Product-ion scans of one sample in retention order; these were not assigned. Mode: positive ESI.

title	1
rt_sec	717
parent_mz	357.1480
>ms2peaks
357.146, int 100.0
355.264, int 7.6
355.234, int 6.1
355.205, int 8.6
355.167, int 8.5
341.311, int 10.1
339.215, int 6.4
334.053, int 6.1
316.990, int 5.0
316.003, int 5.5
315.270, int 7.0
314.210, int 5.7
314.185, int 7.3
301.172, int 5.3
299.155, int 5.7
268.266, int 5.5
250.178, int 7.7
220.933, int 7.4
177.966, int 6.0
156.063, int 5.1
125.134, int 5.5
107.968, int 8.2

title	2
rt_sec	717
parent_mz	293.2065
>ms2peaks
293.208, int 100.0
291.281, int 5.3
291.225, int 11.2
291.192, int 11.4
280.094, int 3.8
277.200, int 4.1
277.178, int 7.9
273.217, int 5.8
254.048, int 4.6
249.160, int 4.6
235.095, int 5.3
229.937, int 3.9
226.952, int 9.0
222.129, int 5.0
221.144, int 4.2
221.118, int 18.2
164.039, int 5.2
158.086, int 4.5
153.030, int 4.0
125.986, int 4.4
125.093, int 4.1
83.084, int 9.6

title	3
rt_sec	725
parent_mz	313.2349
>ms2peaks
215.032, int 6.4
162.066, int 7.1
161.098, int 24.4
150.066, int 7.1
146.073, int 31.8
136.047, int 14.5
135.045, int 100.0
125.060, int 23.4
118.078, int 18.3
117.071, int 8.5
105.070, int 24.6
105.047, int 8.7
103.055, int 15.8
95.050, int 14.9
93.072, int 8.1
93.030, int 7.0
92.058, int 6.5
92.025, int 58.5
91.053, int 23.3
84.958, int 6.3
78.047, int 8.5
77.039, int 89.5

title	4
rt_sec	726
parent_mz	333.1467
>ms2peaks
333.147, int 100.0
331.213, int 1.3
314.274, int 0.5
277.180, int 2.0
229.217, int 1.0
221.117, int 4.4
195.122, int 2.1
133.088, int 0.7
89.059, int 0.9
85.106, int 0.7
60.048, int 0.6

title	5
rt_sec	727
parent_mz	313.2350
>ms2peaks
313.235, int 100.0
311.164, int 7.8
257.096, int 0.6
162.100, int 0.6
161.095, int 3.7
136.048, int 1.4
135.044, int 12.7

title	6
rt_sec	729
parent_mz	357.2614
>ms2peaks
357.261, int 100.0
355.237, int 1.0
355.213, int 0.9
355.154, int 2.4
345.750, int 0.7
341.305, int 1.8
339.250, int 0.7
334.115, int 0.8
334.087, int 0.7
319.172, int 0.7
317.175, int 1.8
300.164, int 2.0
299.224, int 0.8
299.162, int 21.6
297.224, int 0.7
281.291, int 0.7
267.271, int 2.0
250.078, int 0.8
107.966, int 0.8
96.015, int 0.7

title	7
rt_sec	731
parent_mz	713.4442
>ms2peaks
713.444, int 100.0
711.579, int 0.9
710.270, int 1.0
677.929, int 0.8
625.132, int 0.9
583.897, int 1.1
579.338, int 0.8
562.987, int 0.8
438.199, int 0.9
437.187, int 0.9
435.284, int 1.1
419.181, int 1.0
407.226, int 1.0
375.017, int 0.8
371.163, int 1.2
364.026, int 0.8
307.278, int 0.8
257.074, int 0.8
227.209, int 1.0
134.087, int 1.1
128.955, int 0.9
89.059, int 1.5

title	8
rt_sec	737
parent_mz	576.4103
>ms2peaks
576.411, int 100.0
574.360, int 0.5
573.364, int 0.8
560.387, int 0.8
559.385, int 2.2

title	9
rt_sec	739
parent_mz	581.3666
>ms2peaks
581.366, int 100.0
509.270, int 5.7
469.241, int 4.9
347.169, int 6.2
331.172, int 7.2
303.139, int 3.5
271.154, int 4.2
259.117, int 6.6
243.120, int 12.2
215.089, int 8.4
214.124, int 3.7
200.103, int 11.5
199.094, int 6.8
171.063, int 7.5
170.095, int 3.0
156.077, int 4.6
155.068, int 11.3
142.060, int 17.2
127.037, int 6.4
112.051, int 4.8
111.042, int 6.2
83.010, int 3.9

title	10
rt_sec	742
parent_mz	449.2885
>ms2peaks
449.291, int 15.9
391.203, int 6.0
377.197, int 21.2
216.093, int 5.2
215.089, int 10.6
199.094, int 29.1
171.062, int 7.8
156.075, int 32.7
142.060, int 13.9
141.051, int 5.8
139.075, int 6.1
128.042, int 13.4
127.037, int 100.0
125.058, int 9.6
112.049, int 24.3
111.042, int 89.2
103.053, int 5.2
98.034, int 77.0
95.047, int 33.9
91.054, int 8.0
83.011, int 26.5
68.023, int 12.2

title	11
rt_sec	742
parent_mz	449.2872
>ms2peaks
449.287, int 100.0
391.204, int 1.0
378.199, int 1.3
377.194, int 4.0
338.166, int 2.9
337.162, int 10.8
243.120, int 1.2
215.089, int 5.4
199.094, int 5.7
188.065, int 1.0
186.087, int 4.9
171.061, int 1.8
156.076, int 12.4
142.060, int 3.8
141.052, int 2.1
139.074, int 1.3
128.041, int 1.9
127.037, int 7.5
112.050, int 4.3
111.042, int 9.6
98.034, int 5.1
83.010, int 3.0

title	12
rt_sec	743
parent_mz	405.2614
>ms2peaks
247.799, int 29.1
184.035, int 19.4
171.065, int 38.4
165.025, int 19.9
158.105, int 21.9
157.108, int 18.9
157.055, int 27.2
152.943, int 27.2
149.049, int 19.4
148.022, int 21.4
142.060, int 20.4
131.001, int 21.9
129.051, int 20.4
116.994, int 22.8
116.967, int 19.4
112.049, int 21.4
105.034, int 33.5
95.092, int 18.9
83.010, int 100.0
79.053, int 19.4
67.935, int 22.3
56.966, int 20.4

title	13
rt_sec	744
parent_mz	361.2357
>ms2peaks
361.234, int 5.5
291.086, int 4.7
289.140, int 4.2
280.086, int 4.3
254.122, int 4.2
232.069, int 7.6
206.997, int 4.3
164.138, int 5.0
163.073, int 22.9
157.061, int 5.2
127.037, int 5.3
123.045, int 5.2
121.075, int 7.8
119.084, int 10.1
117.069, int 8.7
107.967, int 7.1
105.033, int 100.0
93.068, int 4.6
91.052, int 4.6
85.100, int 5.2
83.086, int 8.6
77.039, int 17.8

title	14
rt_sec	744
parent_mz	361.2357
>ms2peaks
347.216, int 5.0
313.816, int 5.9
288.200, int 4.6
231.104, int 5.6
228.028, int 4.4
218.109, int 4.6
195.034, int 6.3
192.889, int 4.7
190.048, int 5.4
181.103, int 7.5
177.866, int 4.7
145.065, int 4.9
129.072, int 4.6
119.086, int 24.6
107.043, int 4.4
106.038, int 11.9
105.072, int 4.7
105.034, int 100.0
89.074, int 8.2
79.055, int 8.4
77.038, int 25.7
69.070, int 5.0

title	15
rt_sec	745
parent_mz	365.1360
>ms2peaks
308.238, int 22.0
301.070, int 18.3
272.098, int 16.1
209.091, int 21.5
199.085, int 23.7
186.070, int 22.6
168.982, int 15.6
167.075, int 21.0
166.989, int 30.1
162.070, int 21.0
160.098, int 19.9
140.068, int 21.0
131.931, int 29.6
127.005, int 31.7
125.939, int 15.6
121.028, int 17.2
114.091, int 21.0
107.045, int 22.6
105.068, int 23.1
105.033, int 100.0
90.976, int 23.1
84.959, int 18.3

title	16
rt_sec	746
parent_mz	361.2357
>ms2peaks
210.073, int 7.0
209.038, int 10.3
204.082, int 7.6
171.083, int 7.9
167.031, int 7.8
164.079, int 10.3
163.075, int 47.3
141.040, int 9.1
130.077, int 11.0
123.953, int 7.8
120.086, int 14.0
119.088, int 12.0
117.070, int 8.5
115.978, int 6.8
106.035, int 10.1
105.034, int 100.0
91.054, int 9.1
90.977, int 7.4
83.020, int 6.8
82.945, int 10.3
69.073, int 6.8
67.055, int 7.6

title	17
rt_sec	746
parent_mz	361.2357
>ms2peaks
262.088, int 10.8
246.128, int 10.5
226.083, int 9.7
211.032, int 10.8
204.948, int 13.6
195.079, int 8.9
178.075, int 10.5
171.045, int 9.1
169.081, int 17.2
168.059, int 11.1
154.000, int 10.5
122.959, int 11.1
119.086, int 23.0
116.987, int 11.4
107.084, int 10.0
106.038, int 13.0
105.059, int 10.0
105.033, int 100.0
91.980, int 9.7
91.053, int 29.4
84.960, int 9.7
77.038, int 28.2

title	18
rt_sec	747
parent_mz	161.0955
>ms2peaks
136.056, int 6.1
131.047, int 11.3
127.056, int 17.1
120.060, int 6.6
117.076, int 8.8
116.064, int 8.6
115.054, int 12.7
105.045, int 22.4
103.053, int 9.7
91.054, int 19.1
79.041, int 6.1
78.046, int 19.1
78.034, int 7.5
77.039, int 100.0
72.937, int 12.2
63.927, int 4.1
55.934, int 4.7

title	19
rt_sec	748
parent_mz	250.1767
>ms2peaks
250.179, int 100.0
248.150, int 3.4
234.159, int 2.4
233.110, int 2.3
215.146, int 2.1
210.035, int 2.2
206.023, int 3.5
203.065, int 2.3
193.991, int 2.4
192.122, int 2.2
191.105, int 2.3
187.164, int 2.9
159.113, int 2.5
141.125, int 4.5
138.056, int 2.1
120.055, int 2.7
119.000, int 2.2
117.090, int 2.2
111.117, int 2.0
107.964, int 4.3
80.959, int 3.2
80.947, int 3.0

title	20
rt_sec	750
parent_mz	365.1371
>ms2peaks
243.192, int 20.2
230.101, int 16.5
217.886, int 17.0
155.086, int 17.9
143.059, int 21.1
131.090, int 16.5
123.012, int 18.3
122.118, int 17.9
119.087, int 18.3
106.034, int 17.0
105.034, int 100.0
97.968, int 20.6
97.100, int 17.9
95.089, int 21.6
95.048, int 16.1
93.071, int 16.1
88.076, int 14.7
85.014, int 16.1
84.959, int 17.0
84.046, int 16.5
80.065, int 17.9
80.047, int 19.7

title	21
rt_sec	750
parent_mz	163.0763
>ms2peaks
163.076, int 85.8
148.088, int 10.1
146.999, int 3.5
143.998, int 3.9
137.047, int 3.9
134.059, int 5.3
133.975, int 6.7
125.948, int 5.3
124.086, int 9.3
120.958, int 5.1
117.956, int 6.1
114.953, int 5.9
106.038, int 9.9
105.033, int 100.0
89.061, int 6.1

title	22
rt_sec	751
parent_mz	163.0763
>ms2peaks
150.957, int 5.4
115.052, int 12.6
106.971, int 6.6
106.075, int 5.4
106.062, int 32.5
105.044, int 18.1
95.066, int 29.5
95.048, int 24.1
92.056, int 13.9
81.033, int 16.9
80.952, int 17.5
78.996, int 17.5
78.040, int 16.3
77.039, int 100.0
74.981, int 18.7
63.928, int 16.9

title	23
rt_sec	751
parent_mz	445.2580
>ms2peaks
445.257, int 100.0
443.523, int 16.7
443.331, int 17.1
443.292, int 19.2
443.184, int 60.3
442.163, int 23.9
428.310, int 54.7
427.747, int 20.1
427.354, int 16.2
426.151, int 25.2
421.182, int 15.8
418.222, int 23.9
404.137, int 15.8
399.249, int 17.9
387.822, int 16.7
383.802, int 15.8
374.882, int 15.8
340.103, int 20.5
339.045, int 20.9
281.841, int 15.8
243.959, int 17.1
213.183, int 18.8

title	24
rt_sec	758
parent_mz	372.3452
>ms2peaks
372.348, int 100.0
370.368, int 27.9
370.225, int 31.6
370.180, int 31.6
355.094, int 25.3
351.044, int 24.0
350.993, int 24.0
349.897, int 24.0
334.887, int 31.6
327.246, int 28.5
312.255, int 27.9
308.959, int 22.8
303.896, int 24.7
288.927, int 22.8
247.183, int 31.0
239.130, int 26.6
238.216, int 26.6
237.106, int 26.6
226.949, int 34.2
181.121, int 24.7
175.095, int 32.3
124.097, int 31.0

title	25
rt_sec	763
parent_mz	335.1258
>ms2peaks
251.099, int 8.5
247.064, int 4.9
204.075, int 5.9
202.075, int 5.3
194.069, int 4.4
192.997, int 5.3
162.017, int 4.1
148.051, int 5.3
141.990, int 4.7
133.075, int 5.3
128.062, int 5.2
123.093, int 4.1
121.098, int 5.5
118.918, int 9.6
113.107, int 4.2
96.994, int 5.6
95.093, int 10.9
92.056, int 8.3
91.054, int 100.0
84.081, int 5.0
65.039, int 10.8
62.988, int 10.0

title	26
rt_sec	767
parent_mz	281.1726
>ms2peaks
281.173, int 100.0
279.226, int 11.6
279.185, int 5.5
279.096, int 8.9
265.251, int 34.7
264.871, int 5.2
258.916, int 6.2
247.243, int 11.1
213.186, int 5.9
206.092, int 5.7
205.193, int 6.6
171.024, int 7.1
167.145, int 8.0
153.128, int 12.1
150.028, int 5.7
149.132, int 10.8
149.024, int 16.5
97.065, int 7.3
85.103, int 11.7
80.947, int 12.5
80.022, int 5.1
71.082, int 5.0

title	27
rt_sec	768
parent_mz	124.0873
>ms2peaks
124.087, int 100.0
116.969, int 3.8
115.945, int 1.8
113.973, int 3.4
109.943, int 4.4
108.077, int 3.3
106.032, int 2.1
102.970, int 1.4
102.948, int 2.9
99.947, int 1.5
96.044, int 2.2
95.085, int 2.5
90.948, int 2.8
84.960, int 9.0
84.938, int 3.6
83.062, int 3.1
82.063, int 2.1
72.936, int 2.9

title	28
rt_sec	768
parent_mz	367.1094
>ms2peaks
367.108, int 100.0
365.300, int 4.6
365.267, int 6.8
365.227, int 3.4
365.202, int 2.4
365.174, int 4.0
365.133, int 23.9
349.277, int 3.2
349.252, int 3.9
338.170, int 2.9
330.283, int 2.3
327.191, int 2.0
315.372, int 2.0
306.215, int 3.0
252.198, int 2.1
243.968, int 2.1
237.200, int 2.1
195.127, int 2.1
193.092, int 2.6
157.087, int 4.2
117.092, int 4.8
90.978, int 2.8

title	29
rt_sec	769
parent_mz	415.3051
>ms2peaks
415.304, int 100.0
413.363, int 3.4
413.266, int 87.1
413.225, int 3.7
413.110, int 4.4
413.055, int 17.2
408.181, int 5.1
389.825, int 3.6
367.922, int 4.0
357.899, int 3.6
355.265, int 4.7
355.217, int 4.5
355.191, int 4.4
354.230, int 4.8
350.117, int 3.8
339.045, int 3.8
290.958, int 4.0
278.889, int 3.6
242.849, int 3.9
227.205, int 3.3
119.085, int 4.3
107.965, int 3.9

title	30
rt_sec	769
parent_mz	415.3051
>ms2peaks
367.146, int 34.0
336.234, int 22.0
314.205, int 32.0
308.140, int 24.7
295.191, int 28.7
239.054, int 22.7
195.021, int 22.7
187.076, int 24.0
178.869, int 24.0
173.010, int 34.7
165.037, int 21.3
161.131, int 26.7
128.061, int 26.0
120.007, int 26.0
119.086, int 100.0
117.071, int 32.0
111.969, int 24.0
107.967, int 43.3
99.978, int 42.0
97.099, int 23.3
90.975, int 43.3
60.045, int 22.0

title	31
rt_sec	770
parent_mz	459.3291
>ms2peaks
459.328, int 100.0
457.403, int 11.8
457.301, int 9.6
456.259, int 9.9
456.206, int 12.4
456.030, int 11.3
443.361, int 11.0
443.188, int 12.7
415.051, int 9.6
401.164, int 9.1
395.901, int 13.8
395.336, int 10.5
392.961, int 10.2
390.805, int 10.7
382.245, int 10.2
378.897, int 12.1
373.902, int 9.9
341.302, int 10.2
321.202, int 10.2
317.232, int 9.4
267.264, int 9.1
185.114, int 11.3

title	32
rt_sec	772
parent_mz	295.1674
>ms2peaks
295.168, int 100.0
293.234, int 11.0
293.207, int 22.5
293.138, int 5.1
279.231, int 19.1
277.179, int 10.4
276.949, int 4.3
275.274, int 6.1
257.249, int 6.5
255.869, int 6.4
255.268, int 5.2
249.924, int 4.8
237.222, int 6.4
237.148, int 4.2
222.196, int 4.3
221.118, int 12.5
189.038, int 4.1
153.061, int 4.1
126.136, int 4.2
111.115, int 5.9
107.975, int 4.1
90.976, int 4.3

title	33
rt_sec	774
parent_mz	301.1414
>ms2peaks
224.041, int 12.5
192.067, int 5.1
168.984, int 10.6
166.987, int 39.5
165.978, int 100.0
153.006, int 6.2
139.971, int 4.3
138.969, int 6.1
137.009, int 5.4
130.040, int 9.4
123.046, int 4.0
123.007, int 5.3
122.005, int 32.1
121.012, int 9.6
120.079, int 4.7
109.008, int 8.8
108.002, int 32.9
105.071, int 6.2
100.017, int 3.8
97.064, int 4.3
94.066, int 4.0
67.058, int 4.2

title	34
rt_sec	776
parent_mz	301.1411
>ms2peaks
237.043, int 18.5
173.993, int 13.4
167.988, int 14.1
166.983, int 32.6
165.978, int 100.0
159.091, int 14.9
156.091, int 12.7
155.087, int 18.1
143.080, int 21.4
137.009, int 19.6
132.998, int 16.3
130.038, int 14.9
122.006, int 36.6
118.997, int 18.1
110.079, int 13.8
109.067, int 14.9
108.002, int 23.2
107.085, int 21.7
102.035, int 14.5
101.063, int 13.4
83.046, int 13.4
71.048, int 17.0

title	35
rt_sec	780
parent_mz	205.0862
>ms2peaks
205.083, int 4.5
189.162, int 7.0
187.105, int 4.5
187.039, int 4.4
183.008, int 3.5
181.996, int 4.6
181.031, int 3.9
180.960, int 4.2
173.869, int 4.4
163.965, int 4.1
163.942, int 6.5
163.149, int 5.2
162.944, int 13.1
151.112, int 9.8
150.028, int 8.2
149.024, int 100.0
148.087, int 4.7
135.082, int 4.0
128.076, int 4.4
125.070, int 5.2
116.953, int 3.4
109.100, int 9.1

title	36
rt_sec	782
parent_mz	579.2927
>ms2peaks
345.068, int 23.0
331.176, int 25.1
302.145, int 53.4
301.142, int 100.0
297.068, int 21.5
289.092, int 30.9
285.065, int 24.1
271.156, int 22.0
257.133, int 28.3
240.921, int 23.0
230.069, int 24.6
230.012, int 21.5
186.084, int 34.5
164.113, int 23.0
149.023, int 48.7
140.081, int 28.8
123.940, int 25.7
123.040, int 20.9
121.063, int 23.6
107.965, int 47.1
90.976, int 33.5
80.948, int 28.8

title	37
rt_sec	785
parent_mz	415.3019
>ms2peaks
415.303, int 100.0
413.358, int 1.1
413.265, int 24.7
413.208, int 1.1
413.093, int 1.2
412.935, int 1.0
412.795, int 0.9
410.201, int 0.9
409.894, int 0.8
399.290, int 0.8
396.342, int 1.4
393.920, int 0.8
373.878, int 0.8
354.897, int 0.8
354.849, int 1.1
337.315, int 0.9
301.140, int 1.4
277.934, int 0.8
253.146, int 0.9
251.181, int 1.1
119.085, int 2.1
107.966, int 1.7

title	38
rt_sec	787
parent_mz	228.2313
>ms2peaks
186.105, int 18.1
177.955, int 28.2
165.070, int 20.1
145.076, int 26.2
140.051, int 17.4
136.932, int 17.4
121.078, int 17.4
120.062, int 22.8
115.052, int 19.5
106.078, int 21.5
102.999, int 18.1
92.056, int 24.2
91.052, int 16.8
83.085, int 18.8
79.056, int 36.9
74.061, int 23.5
71.951, int 22.1
71.939, int 21.5
67.054, int 100.0
66.035, int 24.2
65.040, int 18.8
57.934, int 16.1

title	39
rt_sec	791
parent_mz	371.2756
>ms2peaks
371.278, int 100.0
369.392, int 4.1
369.260, int 1.8
369.229, int 3.1
369.182, int 3.4
356.318, int 2.2
353.320, int 2.1
352.871, int 1.9
352.321, int 4.6
349.861, int 2.3
345.994, int 3.2
327.867, int 1.9
319.297, int 2.0
302.149, int 2.0
286.837, int 2.3
285.939, int 2.1
273.260, int 1.8
253.212, int 1.9
227.197, int 2.9
155.140, int 2.0
107.968, int 3.4
89.059, int 3.3

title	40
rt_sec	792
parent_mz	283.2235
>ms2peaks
283.225, int 100.0
281.145, int 1.4
279.939, int 1.6
267.196, int 1.5
266.257, int 2.3
265.322, int 1.3
265.251, int 2.8
265.214, int 1.7
259.893, int 1.9
247.253, int 1.4
247.242, int 1.3
241.881, int 1.9
223.209, int 1.6
167.182, int 1.6
166.986, int 1.4
157.124, int 1.5
139.111, int 1.8
129.989, int 1.4
123.081, int 1.3
95.086, int 1.4
83.086, int 1.8
71.085, int 1.4

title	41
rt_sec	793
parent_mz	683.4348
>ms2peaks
683.433, int 100.0
681.383, int 3.8
681.273, int 4.4
680.917, int 3.4
680.707, int 4.4
680.482, int 3.8
676.099, int 3.3
668.336, int 5.5
667.691, int 4.7
659.014, int 3.3
646.561, int 3.6
621.669, int 3.9
603.432, int 3.3
600.723, int 3.6
598.107, int 3.2
587.317, int 3.3
519.072, int 4.9
460.948, int 3.6
413.256, int 4.6
398.887, int 3.4
375.149, int 4.5
321.236, int 3.2

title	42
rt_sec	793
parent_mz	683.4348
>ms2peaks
683.435, int 100.0
640.270, int 3.6
483.116, int 3.5
413.261, int 4.9
412.160, int 3.4
399.084, int 3.8
392.235, int 3.6
391.202, int 4.4
372.064, int 4.3
307.918, int 4.1
303.173, int 4.4
301.182, int 3.9
252.045, int 3.5
225.046, int 3.5
215.125, int 3.3
215.050, int 3.6
194.936, int 3.6
107.968, int 5.2
89.061, int 3.7
80.948, int 5.5
73.057, int 4.7
64.977, int 3.5

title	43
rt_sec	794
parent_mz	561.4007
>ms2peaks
561.400, int 100.0
328.966, int 14.8
311.154, int 10.3
309.087, int 11.6
283.251, int 10.6
269.108, int 12.9
230.084, int 11.3
219.154, int 15.8
203.026, int 10.6
193.984, int 13.5
173.079, int 11.3
167.005, int 10.9
164.924, int 10.3
160.909, int 12.2
149.137, int 11.9
135.003, int 13.2
129.989, int 15.8
109.082, int 13.5
107.966, int 12.9
95.085, int 12.2
81.068, int 16.4
80.949, int 28.0

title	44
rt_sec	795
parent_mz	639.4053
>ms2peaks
639.409, int 100.0
637.736, int 1.5
637.307, int 4.3
637.109, int 1.7
621.068, int 1.8
619.447, int 1.3
616.154, int 1.5
611.123, int 1.3
591.096, int 1.7
578.644, int 1.3
532.857, int 1.3
513.166, int 2.2
499.846, int 1.6
480.814, int 1.3
372.255, int 2.1
365.132, int 2.3
319.215, int 1.5
301.143, int 1.5
255.970, int 1.3
253.105, int 1.5
250.179, int 2.2
204.032, int 1.2

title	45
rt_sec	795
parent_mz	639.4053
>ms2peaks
639.408, int 100.0
554.302, int 7.2
553.298, int 11.4
513.294, int 5.1
513.265, int 5.3
419.220, int 4.9
393.081, int 4.7
337.019, int 5.4
312.909, int 3.9
309.275, int 4.0
303.143, int 8.1
301.858, int 4.0
287.145, int 5.8
225.999, int 4.4
200.102, int 4.9
186.088, int 7.2
171.064, int 5.5
156.075, int 7.8
142.062, int 5.7
111.041, int 4.8
96.921, int 5.3
89.060, int 4.9

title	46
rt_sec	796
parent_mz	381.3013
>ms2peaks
381.297, int 100.0
379.318, int 6.5
379.277, int 9.9
379.249, int 7.6
379.214, int 5.9
379.167, int 6.7
363.303, int 11.1
360.865, int 5.5
356.991, int 8.5
355.783, int 5.8
345.258, int 6.1
339.230, int 6.3
338.948, int 5.9
337.321, int 5.5
321.199, int 5.9
321.176, int 7.7
296.930, int 6.3
227.065, int 7.3
220.995, int 5.6
216.928, int 5.4
179.188, int 5.8
107.967, int 9.4

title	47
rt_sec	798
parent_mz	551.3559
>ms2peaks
551.354, int 65.0
529.370, int 16.9
465.243, int 100.0
425.211, int 35.0
332.179, int 16.9
317.957, int 15.8
299.347, int 27.1
298.347, int 27.4
287.147, int 20.7
215.090, int 27.1
202.068, int 16.2
199.093, int 24.1
188.065, int 26.3
171.060, int 32.7
142.058, int 20.7
129.987, int 22.2
113.018, int 22.2
112.056, int 18.8
111.041, int 42.8
109.101, int 30.4
90.977, int 22.6
83.011, int 16.5

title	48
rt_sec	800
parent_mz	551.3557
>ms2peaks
551.355, int 100.0
465.325, int 2.4
465.279, int 3.8
465.240, int 6.7
426.841, int 1.8
425.221, int 2.1
421.174, int 1.8
341.237, int 1.6
337.174, int 1.7
317.037, int 1.7
287.149, int 2.0
271.151, int 2.3
260.844, int 1.9
259.114, int 2.0
215.090, int 2.3
206.892, int 1.6
200.983, int 2.7
199.099, int 3.4
186.086, int 3.6
185.113, int 1.5
156.077, int 2.9
107.967, int 4.0

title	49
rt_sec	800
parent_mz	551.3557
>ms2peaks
551.355, int 100.0
466.248, int 29.5
465.286, int 20.7
465.245, int 55.8
331.168, int 13.0
303.142, int 36.3
298.345, int 24.4
296.328, int 12.7
265.122, int 12.5
243.119, int 13.9
199.094, int 19.3
171.061, int 19.5
169.014, int 12.5
156.077, int 38.2
142.062, int 25.2
141.051, int 17.6
127.036, int 49.6
111.044, int 16.1
98.033, int 55.8
90.976, int 15.3
62.928, int 13.3
58.064, int 15.3

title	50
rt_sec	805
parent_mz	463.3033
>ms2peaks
463.302, int 100.0
391.216, int 4.0
385.292, int 4.2
378.221, int 5.2
377.196, int 8.8
338.185, int 3.9
337.162, int 4.6
246.917, int 3.4
240.144, int 3.8
191.833, int 3.8
186.086, int 5.8
177.004, int 3.4
171.063, int 4.4
156.076, int 4.2
142.068, int 3.4
140.956, int 4.2
131.070, int 3.8
127.036, int 7.8
116.050, int 3.3
111.043, int 11.0
98.036, int 6.6
89.062, int 3.9

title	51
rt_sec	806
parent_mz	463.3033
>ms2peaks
463.300, int 40.5
377.195, int 100.0
349.083, int 26.8
325.227, int 24.8
277.011, int 33.3
262.155, int 24.8
234.129, int 24.2
205.886, int 24.2
200.116, int 24.8
180.964, int 27.4
176.982, int 30.7
175.998, int 26.8
130.999, int 24.2
127.038, int 53.6
118.970, int 26.8
111.041, int 39.2
109.087, int 26.1
101.948, int 24.8
83.050, int 27.4
83.005, int 27.4
81.031, int 37.3
68.056, int 26.8

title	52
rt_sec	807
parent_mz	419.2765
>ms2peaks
419.280, int 100.0
393.206, int 26.9
339.158, int 21.0
333.197, int 25.8
333.166, int 36.0
293.134, int 47.9
292.088, int 22.6
288.156, int 23.7
266.142, int 21.5
257.069, int 24.7
255.180, int 22.6
203.142, int 28.5
184.899, int 24.7
176.898, int 23.1
173.131, int 25.8
171.067, int 22.0
112.048, int 31.2
107.969, int 30.6
90.975, int 28.0
85.099, int 24.7
84.028, int 23.7
83.012, int 76.4

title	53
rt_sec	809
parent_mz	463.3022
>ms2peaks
463.304, int 100.0
411.202, int 9.9
385.294, int 17.0
378.196, int 9.1
377.194, int 12.4
353.195, int 8.3
337.164, int 14.2
255.195, int 7.9
245.089, int 7.9
238.984, int 8.9
215.091, int 9.1
188.110, int 7.9
184.121, int 7.7
169.105, int 9.7
164.921, int 11.0
156.077, int 18.2
142.058, int 11.6
127.039, int 9.1
113.110, int 8.9
111.040, int 17.0
108.094, int 11.0
80.947, int 9.1

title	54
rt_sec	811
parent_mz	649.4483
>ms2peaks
649.451, int 100.0
482.275, int 1.4
481.264, int 2.1
431.281, int 1.5
380.090, int 1.2
374.846, int 0.9
371.236, int 1.0
355.805, int 1.2
272.155, int 0.9
243.876, int 1.0
243.105, int 1.1
204.062, int 0.9
179.145, int 0.9
179.004, int 1.2
142.951, int 0.8
135.077, int 1.1
123.944, int 1.0
107.966, int 1.2
96.922, int 1.5
89.060, int 2.5
73.065, int 1.0
73.029, int 0.8

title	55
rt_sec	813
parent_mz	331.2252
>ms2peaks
331.223, int 100.0
329.244, int 5.8
329.198, int 5.9
314.277, int 3.3
313.272, int 8.6
307.897, int 5.0
299.930, int 3.3
295.220, int 3.4
265.964, int 4.2
247.884, int 4.9
244.098, int 4.1
203.055, int 3.8
202.994, int 3.1
178.055, int 4.0
177.977, int 3.2
174.992, int 3.6
166.129, int 3.7
139.007, int 3.1
129.989, int 4.7
115.005, int 3.5
107.968, int 6.9
106.037, int 3.1

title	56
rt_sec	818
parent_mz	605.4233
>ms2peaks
605.424, int 100.0
603.423, int 0.6
455.211, int 0.6
438.107, int 0.8
430.202, int 0.7
416.010, int 0.7
413.204, int 0.5
411.921, int 0.6
369.174, int 0.6
369.039, int 0.5
303.123, int 0.6
291.197, int 0.6
276.889, int 0.6
267.013, int 0.6
254.913, int 0.7
242.961, int 0.6
152.055, int 0.6
151.106, int 0.8
107.967, int 1.2
90.063, int 0.6
89.061, int 0.6
80.949, int 1.0

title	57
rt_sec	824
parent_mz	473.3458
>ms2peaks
473.341, int 100.0
305.178, int 22.5
305.156, int 36.3
302.976, int 12.2
295.194, int 10.6
294.935, int 9.5
280.837, int 11.1
276.171, int 20.9
233.181, int 9.5
206.853, int 10.1
155.034, int 9.5
154.040, int 10.1
124.088, int 10.6
118.007, int 9.8
115.954, int 9.5
107.966, int 11.4
107.085, int 9.5
91.052, int 20.1
87.043, int 10.8
84.961, int 10.8
72.045, int 11.4
64.984, int 11.4

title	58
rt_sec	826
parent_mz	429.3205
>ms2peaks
429.318, int 100.0
364.786, int 1.4
311.297, int 1.9
303.009, int 1.4
300.140, int 1.5
284.772, int 2.1
279.783, int 1.8
276.856, int 1.8
263.065, int 1.6
261.131, int 10.5
259.130, int 1.6
245.116, int 1.4
240.083, int 1.4
209.109, int 2.4
203.088, int 1.4
186.838, int 1.4
133.064, int 1.6
132.991, int 1.5
131.002, int 2.3
107.968, int 2.9
95.085, int 1.4
79.062, int 1.5

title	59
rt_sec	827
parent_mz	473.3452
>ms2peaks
473.347, int 100.0
313.199, int 17.2
307.216, int 21.7
306.158, int 25.6
305.182, int 22.7
305.154, int 19.7
300.973, int 20.7
263.904, int 16.7
229.025, int 25.1
219.166, int 22.2
203.105, int 20.7
201.925, int 21.2
195.977, int 24.1
184.892, int 17.2
161.929, int 16.3
158.992, int 17.2
158.106, int 18.7
157.022, int 18.2
140.000, int 17.7
109.101, int 17.2
108.977, int 17.7
89.061, int 31.5

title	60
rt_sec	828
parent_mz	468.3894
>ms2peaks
307.834, int 10.1
256.264, int 9.6
250.824, int 10.7
232.080, int 9.3
227.789, int 8.7
214.945, int 9.0
204.919, int 8.7
202.874, int 10.1
155.087, int 9.3
146.990, int 12.4
142.997, int 13.2
134.977, int 8.7
133.001, int 12.7
128.955, int 12.1
115.055, int 8.7
113.049, int 11.3
112.122, int 11.5
98.975, int 15.2
94.065, int 9.3
89.060, int 100.0
82.065, int 8.7
69.068, int 9.3

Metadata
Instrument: impact
This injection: run type: blank; method: RP UPLC C18, Bruker impact II qTOF
Data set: qTOF data for P. camemberti grown with E. coli or P. psychrophila
Keywords: cheese, fungi
